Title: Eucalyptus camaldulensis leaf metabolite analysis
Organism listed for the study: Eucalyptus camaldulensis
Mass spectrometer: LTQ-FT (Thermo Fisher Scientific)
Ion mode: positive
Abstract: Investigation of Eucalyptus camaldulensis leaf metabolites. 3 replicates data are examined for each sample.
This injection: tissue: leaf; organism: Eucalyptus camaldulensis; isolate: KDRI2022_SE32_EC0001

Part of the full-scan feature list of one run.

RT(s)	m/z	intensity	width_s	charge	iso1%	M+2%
1367	781.317	1.3e4	7	-	-	-
1367	1113.365	1.3e4	7	-	-	-
1367	449.108	1.1e4	8	-	-	-
1369	765.186	7.1e4	11	1	33	-
1369	743.191	5.0e4	11	1	27	-
1369	743.167	5.0e4	10	1	34	-
1369	765.147	1.7e4	11	-	-	-
1369	721.363	1.2e4	8	-	-	-
1370	741.229	2.6e4	10	1	51	36
1372	373.184	3.4e4	11	-	-	-
1372	1095.325	1.2e4	7	-	-	-
1372	378.182	1.0e4	8	-	-	-
1373	709.198	2.4e4	8	-	-	-
1373	337.092	1.1e4	10	-	-	-
1374	308.001	3.2e4	10	-	-	-
1374	372.223	2.8e4	4	1	38	-
1374	439.055	2.8e4	11	-	-	-
1374	747.146	2.8e4	7	-	-	-
1374	731.180	2.5e4	7	-	-	-
1374	526.250	2.1e4	10	-	-	-
1374	465.194	1.8e4	17	-	-	-
1376	531.205	2.3e4	10	1	32	-
1377	377.169	2.1e4	11	-	-	-
1379	235.181	7.3e4	6	1	14	-
1379	372.223	5.2e4	7	1	20	-
1379	380.032	4.7e4	7	-	-	-
1379	1157.190	2.0e4	8	-	-	-
1379	379.039	1.8e4	11	-	-	-
1379	303.141	1.5e4	4	-	-	-
1379	439.149	1.2e4	10	-	-	-
1379	460.239	1.2e4	18	-	-	-
1380	610.275	1.3e4	90	-	-	-
1383	403.158	3.7e4	10	-	-	-
1383	1123.648	1.0e4	29	-	-	-
1384	820.122	6.6e4	15	1	30	7
1384	303.141	4.3e4	7	-	-	-
1384	825.077	3.3e4	16	1	34	-
1384	298.186	2.1e4	10	-	-	-
1384	627.156	1.7e4	10	-	-	-
1384	820.105	1.6e4	16	1	57	-
